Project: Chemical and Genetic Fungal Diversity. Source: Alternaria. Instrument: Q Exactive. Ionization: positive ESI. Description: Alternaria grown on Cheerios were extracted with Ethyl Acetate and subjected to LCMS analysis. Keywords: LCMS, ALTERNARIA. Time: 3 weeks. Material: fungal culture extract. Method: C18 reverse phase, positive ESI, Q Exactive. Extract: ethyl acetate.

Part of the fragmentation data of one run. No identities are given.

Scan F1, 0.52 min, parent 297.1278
67.0543=2.0 71.0855=2.5 81.0699=3.3 95.0855=3.5 99.0803=2.7 136.0618=7.8 152.0565=2.5 173.0545=100.0 174.0587=2.5 205.0806=8.7 235.0912=29.6 249.1069=12.9 279.2315=2.8

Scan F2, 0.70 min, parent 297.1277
164.0929=3.1 173.0544=100.0 174.0588=2.4 205.0806=12.5 235.0911=30.3 249.1067=17.3

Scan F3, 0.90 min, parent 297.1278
81.0698=2.5 95.0855=2.7 99.0805=2.1 136.0617=6.2 164.0930=3.4 173.0544=100.0 174.0589=2.5 205.0807=14.8 235.0912=40.7 236.0945=2.3 249.1068=21.7 279.2314=3.3

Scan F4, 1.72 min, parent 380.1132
109.1011=2.3 118.0648=2.6 130.0648=4.8 178.0411=7.0 190.0860=8.4 220.0518=2.5 245.0237=8.6 257.0240=15.0 269.0237=2.7 281.0233=2.1 287.0344=84.1 288.0376=6.8 299.0344=100.0 300.0377=8.0 317.0450=18.7 335.0567=8.5

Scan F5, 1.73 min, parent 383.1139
57.0701=4.6 69.0699=3.6 83.0853=3.6 95.0853=3.7 130.0649=3.7 190.0866=3.9 213.1138=6.1 247.0213=5.7 247.0911=6.4 259.0215=21.6 271.0215=5.8 289.0313=87.7 290.0335=18.9 291.0285=14.5 301.0309=100.0 302.0331=19.3 303.0308=19.4 319.0376=21.1 320.0450=3.5 321.0390=4.6 337.0522=4.7 360.2494=12.7

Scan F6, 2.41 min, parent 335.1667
121.0644=2.0 158.9739=3.8 163.0724=100.0 164.0748=2.7 177.0880=6.6 193.0829=4.6 207.0985=12.4 211.0934=31.4 225.1090=18.0 255.1199=7.8 257.0795=3.7 270.0418=19.1 271.0457=6.8 272.0796=2.2 273.1304=2.8 288.0524=22.1 289.0546=7.5 293.0576=19.3 294.0653=7.1 311.0677=3.8 312.0707=2.6

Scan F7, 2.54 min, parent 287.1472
69.0335=3.3 113.0596=47.4 163.0724=100.0 164.0772=3.0 165.0547=2.7 177.0881=18.2 181.0833=2.6 195.0986=2.3 207.0987=11.7 225.1094=6.9 239.1246=3.7 241.0849=4.0 255.1195=3.7 269.0806=6.6

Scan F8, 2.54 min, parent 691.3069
185.0542=14.4 233.0755=4.8 247.0911=25.8 261.1067=100.0 262.1097=6.0 279.1172=6.2 295.1123=11.2 309.1277=60.5 310.1298=4.2 327.1386=3.9 357.1488=23.3

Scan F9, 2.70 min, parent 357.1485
72.0807=3.2 114.0916=4.1 121.1011=2.6 144.1019=2.9 173.0543=3.2 185.0544=100.0 186.0574=4.6 187.0699=3.3 203.0647=6.9 214.1073=2.7 217.0806=11.9 233.0755=16.0 247.0911=83.2 248.0933=4.5 261.1067=73.5 262.1100=3.4 265.1015=4.4 279.1178=9.2 295.1120=14.4 297.9920=2.7 309.1276=35.7 310.1305=3.0

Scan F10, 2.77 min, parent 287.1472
69.0335=4.5 113.0595=67.6 114.0627=2.1 118.0650=2.1 151.0725=5.0 163.0724=100.0 164.0773=2.7 165.0544=3.6 165.0881=3.4 177.0881=16.1 181.0833=5.1 195.0986=14.6 195.1133=7.2 207.0985=8.8 225.1091=8.1 239.1251=3.1 241.1184=2.9 255.1184=2.0 269.0809=3.3

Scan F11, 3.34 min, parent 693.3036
261.1068=18.6 323.1433=9.9 331.1145=3.4 337.1589=100.0 338.1617=8.6 385.1801=14.0

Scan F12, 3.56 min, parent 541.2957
81.0697=3.3 151.0725=29.5 163.0724=16.0 165.0881=49.2 167.0336=3.8 177.0880=83.3 178.0923=2.8 195.0290=5.3 195.0987=55.2 197.1144=2.5 207.0986=100.0 208.1024=4.4 227.1247=6.7 239.1247=13.0 251.1495=4.1 253.1400=4.3 269.1357=2.2 283.1509=39.7 284.1538=2.9 301.1613=10.2 315.1761=3.1 523.1953=4.4

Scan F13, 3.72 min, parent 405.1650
55.0545=11.1 81.0698=20.4 95.0854=15.8 97.0396=39.1 97.1011=10.8 99.0804=10.3 104.0706=6.2 115.0501=5.3 123.0439=6.8 123.0803=15.0 167.0337=57.4 193.0493=6.0 195.0287=87.0 196.0322=7.3 205.0496=4.8 273.1128=5.8 291.1223=12.3 303.1221=14.3 387.1546=100.0 387.2126=11.8 388.1574=14.8 405.1599=81.8

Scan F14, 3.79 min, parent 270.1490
55.0291=0.8 81.0698=0.8 95.0856=0.8 121.1010=0.8 163.0724=36.8 164.0771=3.4 165.0889=0.8 177.0881=38.4 178.0922=4.6 207.0989=6.9 208.1022=1.1 209.1161=0.8 225.1013=3.7 241.0849=0.9 243.1014=1.3 255.1249=3.4 270.1485=100.0

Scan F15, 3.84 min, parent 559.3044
151.0724=12.0 163.0725=37.3 165.0882=25.9 177.0881=71.4 183.0986=3.1 195.0988=45.1 207.0987=100.0 208.1021=4.7 209.1143=3.9 223.1298=3.6 225.1089=4.2 227.1249=11.9 237.1096=3.6 239.1248=28.7 253.1407=4.1 269.1354=29.7 283.1510=35.6 284.1549=2.9 287.1464=3.8 301.1615=15.6 315.1765=5.2 433.2172=4.3

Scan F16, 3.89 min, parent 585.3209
165.0881=100.0 166.0924=2.8 177.0880=27.7 195.0987=98.1 196.1023=3.4 207.0986=32.2 241.1405=3.6 253.1400=3.0 271.1508=6.3 283.1510=18.5 289.1616=4.1 301.1613=4.9 327.0834=3.0 339.0829=2.5 375.1043=3.0 377.2138=2.4

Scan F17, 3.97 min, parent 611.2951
173.0544=7.7 205.0805=9.6 217.0805=5.3 237.1068=3.1 249.1068=32.2 261.1066=16.8 291.1174=5.1 293.1331=19.5 323.1425=3.6 325.1591=11.5 337.1588=100.0 338.1616=7.7 365.0892=4.2 367.1692=13.1 369.1848=20.5 487.2248=10.1 519.2502=57.8 520.2521=7.0 549.2615=11.2 551.2766=26.1 563.2767=5.9 581.2855=6.8

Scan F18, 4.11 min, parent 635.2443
313.1041=38.5 314.1072=3.4 345.1301=100.0 346.1337=10.9

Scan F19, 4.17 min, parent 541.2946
165.0880=14.9 177.0880=92.7 178.0922=2.9 195.0986=20.3 207.0985=100.0 208.1017=3.8 227.1247=3.5 253.1403=5.6 269.1351=4.1 283.1508=58.9 284.1534=3.6 301.1612=16.8 315.1768=4.3 379.2443=2.5 427.0700=3.2 541.3002=5.9

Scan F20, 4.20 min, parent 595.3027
249.1068=33.7 337.1588=100.0 338.1617=7.3 369.1849=44.0 370.1880=3.4 595.3025=26.7

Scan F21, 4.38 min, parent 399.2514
81.0698=47.1 93.0697=63.5 95.0854=78.4 105.0698=34.2 107.0854=52.1 109.0647=29.4 119.0854=34.8 121.1010=43.2 123.0802=46.9 133.1010=33.5 145.1009=34.1 149.0959=34.7 157.1009=31.7 159.1166=49.1 163.1115=24.5 171.1165=26.0 177.0905=27.0 211.1478=26.1 245.1517=30.7 363.2309=49.2 381.2427=81.6 399.2560=100.0

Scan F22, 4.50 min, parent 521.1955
95.0853=2.5 139.0724=2.2 151.0725=3.0 153.0883=3.3 177.0880=22.5 183.0988=4.5 207.0986=18.4 221.0417=6.0 261.1066=41.4 262.1090=2.4 283.1509=2.2 293.1320=2.3 337.1588=88.4 338.1617=6.9 385.1588=8.4 459.1591=100.0 460.1617=11.3 491.1852=17.5 492.1882=2.2 503.2823=16.8

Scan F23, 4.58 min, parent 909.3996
401.1941=2.5 437.2148=100.0 438.2177=12.2 495.1734=10.7

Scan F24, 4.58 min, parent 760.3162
55.0545=2.3 81.0698=4.4 95.0854=2.1 97.1011=2.6 99.0803=2.3 167.0336=17.9 180.0877=100.0 181.0914=4.1 195.0285=24.0 291.1221=3.8 437.2150=2.1 439.2295=6.9 470.2024=40.4 471.2055=6.4 760.3159=27.3

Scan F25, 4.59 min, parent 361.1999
81.0698=18.8 95.0490=42.5 95.0854=27.6 119.0853=21.2 121.1010=18.4 123.0438=100.0 141.0544=28.1 145.1009=27.7 147.1165=24.6 175.1477=22.3 201.0907=24.0 201.1272=19.0 203.1427=46.1 221.1165=30.3 279.1737=21.3 297.1841=39.5 307.1683=19.0 315.1949=60.3 325.1791=53.5 343.1897=73.4 344.0577=21.1 361.1978=55.5

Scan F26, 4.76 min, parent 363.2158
81.0698=35.8 95.0490=37.0 95.0854=43.0 107.0854=41.7 123.0439=98.8 125.0959=20.4 141.0544=39.3 185.0959=18.8 187.1479=23.6 201.0908=37.1 203.1066=18.7 205.1585=49.8 211.1115=24.1 219.1011=25.2 221.1165=28.8 223.1688=81.9 247.1322=19.1 281.1893=24.2 299.2001=25.7 309.1844=52.4 327.1949=86.4 345.2050=100.0

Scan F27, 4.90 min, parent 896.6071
74.0236=9.3 81.0698=2.6 95.0854=3.5 121.1010=2.3 135.1167=2.2 250.2526=27.0 268.2632=27.8 269.2668=2.3 296.2580=25.0 314.2684=100.0 315.2717=9.0 332.2790=38.8 333.2823=3.6

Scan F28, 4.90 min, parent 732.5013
69.0699=2.0 74.0236=12.7 81.0699=3.5 83.0854=2.1 95.0854=3.9 97.1012=2.0 121.1012=3.1 135.1168=2.7 250.2527=31.8 251.2575=3.6 268.2632=31.5 269.2669=3.5 296.2580=27.3 297.2605=2.4 314.2685=100.0 315.2717=12.0 332.2790=37.0 333.2034=2.1 333.2820=4.1

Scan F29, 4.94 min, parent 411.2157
93.0698=72.0 95.0854=34.2 119.0854=26.2 121.0646=82.5 135.0803=40.9 149.0595=59.2 157.1010=60.3 167.0702=41.1 171.1167=28.0 173.0958=37.3 209.1324=36.5 214.1071=49.2 227.1427=100.0 243.1374=29.1 271.1321=54.5 333.1836=26.1 347.1996=35.3 351.1939=28.3 365.2102=25.9 375.1950=35.1 393.2050=34.9 411.2205=52.7

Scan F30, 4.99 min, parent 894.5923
85.1011=2.9 113.0959=6.6 241.2157=3.2 266.2475=49.7 267.2521=4.2 268.2628=3.6 284.2579=50.8 285.2610=5.3 293.1331=2.0 312.2527=16.7 330.2631=100.0 331.2665=11.5 337.1587=7.2

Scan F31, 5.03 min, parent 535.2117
177.0880=26.3 207.0985=27.1 283.1507=6.7 337.1587=100.0 338.1615=7.3 369.1843=3.4 397.1811=2.5 416.1764=2.3 461.2117=10.6 535.2111=50.8

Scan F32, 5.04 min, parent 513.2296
109.0282=18.7 137.0230=7.6 163.0724=39.4 167.0336=10.8 177.0880=100.0 207.0986=30.2 255.0988=9.7 271.0942=5.3 285.1082=6.2 299.0883=15.7 301.1035=5.6 313.1035=5.2 314.2681=12.2 329.0985=60.4 330.0999=5.4 343.1140=13.2 345.1304=5.2 373.1245=8.6 375.1404=20.1 387.2129=12.3 405.1508=66.1 406.1553=7.9

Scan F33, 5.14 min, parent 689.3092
177.0880=19.2 207.0986=18.5 261.1065=10.8 283.1507=3.6 293.1329=8.7 313.1042=2.7 325.1038=8.5 337.1587=100.0 338.1615=7.0 343.1143=6.2 369.1847=19.5 595.2473=2.5 625.2575=2.1 657.2837=4.4 689.3090=56.2

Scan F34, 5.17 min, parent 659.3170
163.0363=42.4 177.0878=2.0 207.0986=2.3 313.1040=100.0 314.1074=9.3 351.1920=33.5 352.1952=3.6 354.1306=2.5 369.2028=65.1 370.2060=7.2 501.2603=24.5 502.2642=4.2 641.3069=6.9 659.3174=83.5

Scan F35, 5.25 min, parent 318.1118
60.0459=9.7 195.1163=7.4 213.1269=26.3 221.1326=8.5 233.1319=6.2 247.1478=15.5 254.0690=11.4 259.1482=7.2 260.1551=6.0 261.1271=10.7 261.1629=7.3 272.0800=100.0 273.1616=6.1 275.1422=6.1 275.1780=10.7 284.1542=6.2 289.1938=6.9 290.0906=28.5 295.0959=26.4 299.1773=7.3 302.1643=8.6 303.1701=6.1

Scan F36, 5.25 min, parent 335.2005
119.0854=17.4 147.0802=15.8 157.1009=11.8 171.1165=12.2 173.1322=36.8 183.1166=18.7 197.1322=12.8 201.1271=30.7 221.1321=47.7 223.1477=20.2 235.1478=15.2 239.1426=25.8 240.1500=16.4 241.1578=19.0 249.1269=47.8 261.1629=12.5 265.1578=13.0 289.0500=13.8 289.1939=14.8 293.1891=18.4 317.1876=28.8 335.1965=100.0

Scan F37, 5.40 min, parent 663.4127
185.0481=2.2 203.0588=2.3 277.1470=2.9 315.1624=43.1 316.1656=4.5 333.1729=100.0 334.1762=9.6 351.1834=22.7 352.1866=2.2 356.1888=7.5 374.1994=14.3 609.3803=3.2 627.3911=16.1 628.3945=3.4

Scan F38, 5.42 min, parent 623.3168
81.0698=1.7 95.0853=1.4 156.1017=8.5 287.0706=1.4 296.2575=1.4 313.1040=38.3 314.1078=2.8 315.0661=2.6 315.1617=3.4 315.1928=29.3 316.1958=2.8 333.1727=9.4 351.1843=2.1 355.1516=1.9 385.2724=1.5 394.3307=8.3 395.3344=2.7 412.3407=3.4 561.3181=1.5 605.3082=11.7 606.3118=2.2 623.3171=100.0

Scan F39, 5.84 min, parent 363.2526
81.0698=44.2 85.0647=18.3 93.0698=68.7 95.0490=55.5 95.0854=34.0 107.0854=20.4 109.1010=33.8 119.0854=17.6 121.0646=100.0 123.0438=74.8 155.0701=38.0 157.1009=49.1 185.0959=18.2 203.1064=18.0 209.1896=27.1 235.1308=29.0 249.1639=21.4 277.1584=21.2 313.2156=32.4 331.2256=17.9 345.2455=22.7 363.2577=90.4

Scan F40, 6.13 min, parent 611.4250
72.0443=27.3 138.0524=4.0 237.1206=5.1 280.2630=2.0 295.1048=6.3 298.2736=6.9 317.2081=100.0 318.1097=2.1 318.2116=9.1 334.1732=10.3 348.1673=3.6 394.1727=11.8 415.1620=6.2 468.2250=6.4 491.2257=18.1 492.2285=3.6 514.2307=5.4 583.2878=9.7 584.2914=2.3

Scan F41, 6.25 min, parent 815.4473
184.0857=7.0 192.1017=3.3 197.0936=3.8 211.1091=5.8 216.0753=8.4 267.1352=2.9 268.1429=11.3 269.1501=4.4 419.2182=100.0 420.2217=16.3

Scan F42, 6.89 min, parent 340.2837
55.0545=40.1 57.0337=27.1 57.0701=50.6 67.0543=56.2 69.0699=96.3 71.0855=31.8 74.0236=36.3 81.0698=100.0 83.0854=76.6 93.0698=51.6 95.0854=81.9 97.1010=55.8 107.0854=44.5 109.1011=51.2 121.1011=59.6 123.1168=35.2 135.1168=46.2 149.1325=30.3 163.1477=26.4 277.2164=27.0 295.2267=26.8 340.2868=92.3

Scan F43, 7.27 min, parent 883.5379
400.2062=13.8 402.2207=7.9 418.2155=14.7 419.1754=6.6 454.2527=22.7 472.2630=91.8 473.2679=14.0 526.3114=8.5 569.3076=13.5 570.3104=28.8 571.3135=11.0 579.2999=26.2 580.3039=6.9 593.3153=10.1 607.3339=5.4 649.3384=7.8 651.3583=7.0 739.4243=24.8 740.4270=6.7 811.4815=53.7 812.4855=19.1 883.5387=100.0

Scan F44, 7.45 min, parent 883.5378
157.1008=10.0 269.1533=10.2 329.1737=6.6 400.2050=12.8 402.2213=5.8 418.2163=13.4 419.1745=6.9 433.1912=6.2 454.2526=21.2 472.2628=85.8 473.2664=15.1 526.3109=7.7 579.2993=26.0 580.3025=6.4 593.3156=10.4 649.3422=6.5 651.3579=7.4 739.4236=23.1 740.4283=7.2 811.4811=51.7 812.4848=18.8 883.5431=100.0

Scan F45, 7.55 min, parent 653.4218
81.0698=3.9 93.0698=3.8 163.0724=16.8 177.0881=100.0 178.0918=3.7 193.1195=4.3 207.0986=68.4 223.1297=4.2 239.1248=5.8 253.1406=11.0 283.1511=21.1 301.1621=4.6 329.1926=13.4 357.2391=4.9 451.2814=7.3 481.2920=4.6 483.3068=6.8 513.3174=10.3 545.3433=9.2 589.3679=8.3 621.3954=49.8 622.3979=10.8

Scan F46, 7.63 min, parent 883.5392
133.1012=4.8 400.2057=12.6 402.2220=6.0 418.2164=13.2 419.1745=5.6 433.1899=6.7 454.2526=24.4 472.2631=88.5 473.2676=13.3 522.2281=6.2 526.3099=7.9 579.2990=25.8 580.3031=5.3 593.3153=9.4 649.3415=5.6 651.3582=5.3 739.4238=23.4 740.4276=7.0 811.4810=52.5 812.4839=17.6 865.5248=5.9 883.5394=100.0

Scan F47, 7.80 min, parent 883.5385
400.2052=12.2 402.2208=7.0 418.2162=12.5 419.1736=5.6 433.1898=5.7 447.2061=4.1 454.2527=21.8 472.2631=85.4 473.2669=14.1 522.2303=4.8 526.3109=8.2 579.2996=24.5 580.3022=5.7 593.3149=9.6 649.3398=6.1 651.3561=6.7 739.4234=21.3 740.4274=9.0 811.4811=52.0 812.4844=20.9 865.5249=4.6 883.5383=100.0

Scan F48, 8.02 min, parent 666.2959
147.1163=7.5 189.1270=7.0 270.0418=7.4 288.0525=7.4 313.1041=21.1 350.0558=7.0 398.1409=23.3 407.1257=14.6 412.1560=12.2 424.1277=21.7 426.1739=8.1 433.1022=10.3 434.1104=7.7 451.1154=100.0 452.1177=10.7 465.1296=8.3 595.2454=85.4 596.2479=20.0 623.2766=21.8 624.2806=6.8 648.2817=6.5 666.2923=34.8

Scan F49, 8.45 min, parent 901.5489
184.0734=8.9 400.2047=7.5 418.2154=7.2 419.1747=5.1 454.2520=15.0 466.1329=4.8 472.2626=54.4 473.2666=10.2 474.2581=5.9 526.3105=6.9 579.3008=18.7 593.3193=6.6 611.2667=5.5 651.3555=4.5 681.3153=4.9 682.3122=7.8 739.4231=17.4 811.4818=42.5 812.4841=12.8 883.5376=100.0 884.5411=34.1 901.5551=10.7

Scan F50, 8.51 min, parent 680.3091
147.1165=7.7 270.0415=10.2 288.0524=8.8 336.0757=9.5 364.0711=13.3 391.0533=7.0 412.1559=38.8 421.1411=14.0 438.1432=23.0 440.1878=12.4 442.2030=9.2 447.1185=11.1 448.1267=9.0 453.1833=6.7 465.1308=100.0 466.1339=13.0 483.2055=8.6 485.2218=8.2 609.2599=84.9 610.2632=19.3 637.2916=25.1 680.3085=35.9

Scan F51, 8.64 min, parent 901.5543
70.0369=4.2 184.0730=6.3 400.2044=7.3 402.2196=4.3 418.2141=7.7 419.1739=5.8 454.2525=11.4 472.2626=55.6 473.2669=10.7 526.3109=4.8 579.3000=14.4 580.3016=4.5 593.3193=5.4 651.3533=4.4 739.4241=15.1 740.4258=5.0 811.4826=39.3 812.4861=16.3 865.5319=5.6 883.5378=100.0 884.5419=40.0 901.5432=5.3

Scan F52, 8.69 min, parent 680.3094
177.0880=24.5 207.0984=13.0 270.0419=8.7 288.0523=8.6 336.0758=8.9 364.0712=11.5 412.1558=35.6 421.1409=13.4 438.1435=20.5 440.1880=12.1 442.2028=9.7 447.1182=9.2 448.1273=8.7 453.1829=8.9 465.1309=100.0 466.1335=13.4 483.2052=8.7 485.2222=7.6 609.2599=84.7 610.2633=17.6 637.2914=25.2 680.3089=37.9

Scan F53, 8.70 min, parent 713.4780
163.0724=2.4 177.0880=100.0 178.0922=3.7 207.0985=65.7 208.1019=3.5 253.1403=6.2 283.1508=25.4 301.1611=4.3 334.1642=2.7 352.1745=4.2 541.3483=6.2 553.3481=2.2 573.3752=7.5 585.3743=4.3 617.3999=7.4 649.4272=8.3 650.4288=2.1 681.4534=3.0

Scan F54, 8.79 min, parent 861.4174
100.1119=7.3 311.0438=12.0 336.0753=20.4 363.0631=6.6 364.0709=28.0 391.0985=7.4 392.0655=33.8 392.1389=12.5 420.0860=11.2 420.1361=7.7 438.1438=100.0 439.1472=9.0 447.1185=6.4 448.1281=67.5 449.1334=10.9 465.1306=44.5 476.1592=14.8 499.2014=25.3 607.2454=36.0 608.2502=9.9 621.2585=9.4 664.3148=19.1

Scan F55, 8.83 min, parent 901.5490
184.0732=6.1 400.2050=6.9 402.2204=3.9 418.2151=7.6 433.1913=4.0 454.2518=14.4 472.2628=56.7 473.2682=9.5 526.3121=5.0 579.3013=17.4 580.3085=4.0 593.3138=6.6 649.3380=5.0 651.3568=4.3 739.4247=17.1 740.4271=6.8 811.4814=45.2 812.4847=15.5 865.5203=4.2 883.5383=100.0 884.5421=36.5 901.5491=9.8

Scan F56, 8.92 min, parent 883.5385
400.2052=11.0 402.2214=6.0 418.2157=12.0 419.1743=5.6 433.1905=5.1 454.2522=18.6 472.2628=79.2 473.2668=12.6 522.2293=4.2 526.3101=7.3 579.2994=21.8 580.3030=4.8 593.3152=7.8 607.3311=4.2 649.3411=5.7 651.3561=5.4 739.4232=19.6 740.4274=6.2 811.4811=50.5 812.4840=19.2 865.5267=4.8 883.5385=100.0

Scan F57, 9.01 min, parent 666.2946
81.0714=6.2 95.0871=7.9 121.1030=5.3 147.1188=5.5 250.2527=6.2 268.2632=15.1 278.2474=5.3 398.1406=15.9 407.1257=9.8 412.1561=11.9 424.1282=16.9 433.1025=7.3 434.1113=6.7 451.1155=69.2 452.1182=9.2 500.4819=32.2 546.4877=100.0 595.2454=71.5 596.2483=12.7 606.5069=13.5 623.2766=20.1 666.2911=32.3

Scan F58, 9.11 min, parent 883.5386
400.2052=13.8 402.2213=7.7 418.2160=15.7 419.1747=6.9 433.1903=6.3 454.2526=25.5 472.2629=95.5 473.2668=15.0 522.2294=5.2 526.3105=9.4 579.2997=27.4 580.3033=6.2 593.3154=10.8 607.3312=5.5 649.3410=6.2 651.3565=6.3 739.4241=23.3 740.4272=7.4 811.4814=52.5 812.4849=20.0 865.5278=5.3 883.5387=100.0

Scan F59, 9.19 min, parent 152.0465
78.9986=4.2 88.0041=39.2 89.0018=10.7 97.0094=12.0 98.0071=3.0 100.0141=6.2 110.0599=2.7 111.0200=100.0 112.0176=27.3 115.9638=8.6 117.9593=2.1 133.9744=5.2 138.9798=4.6

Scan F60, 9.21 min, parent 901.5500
70.0496=3.9 184.0728=6.5 337.2731=4.1 341.1931=4.3 358.2001=5.1 400.2043=6.5 418.2169=6.9 454.2530=11.1 472.2629=48.4 473.2652=7.8 479.2473=4.6 579.3016=15.0 593.3134=5.7 651.3584=5.1 739.4229=13.5 740.4290=4.8 811.4804=41.1 812.4869=12.9 865.5217=3.9 883.5379=100.0 884.5413=37.4 901.5433=11.0

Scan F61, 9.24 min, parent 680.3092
147.1166=7.0 270.0418=9.3 288.0523=8.0 336.0758=7.8 364.0713=12.7 391.0544=7.2 412.1559=38.7 421.1414=12.9 438.1437=23.2 440.1882=12.7 442.2035=10.0 447.1178=10.3 448.1276=9.1 465.1310=100.0 466.1338=13.3 483.2053=10.0 485.2221=9.0 609.2603=90.3 610.2632=20.6 637.2920=28.4 638.2947=7.6 680.3096=45.1

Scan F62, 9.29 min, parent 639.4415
163.0723=5.1 177.0881=100.0 178.0923=3.3 207.0986=57.7 208.1019=2.7 239.1249=2.9 253.1407=7.9 278.1385=2.7 283.1508=19.2 301.1615=2.8 311.2933=3.5 437.3014=11.3 455.3129=3.3 467.3117=3.6 469.3275=3.0 499.3385=6.8 531.3648=13.5 532.3669=2.4 543.3645=4.8 575.3904=9.0 607.4169=20.3 608.4203=3.6

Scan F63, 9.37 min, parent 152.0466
78.9986=4.3 88.0041=40.8 89.0017=11.4 97.0094=12.1 98.0071=3.2 100.0140=6.4 111.0200=100.0 112.0176=28.2 115.9638=8.8 117.9592=2.4 133.9744=4.8 138.9798=4.5
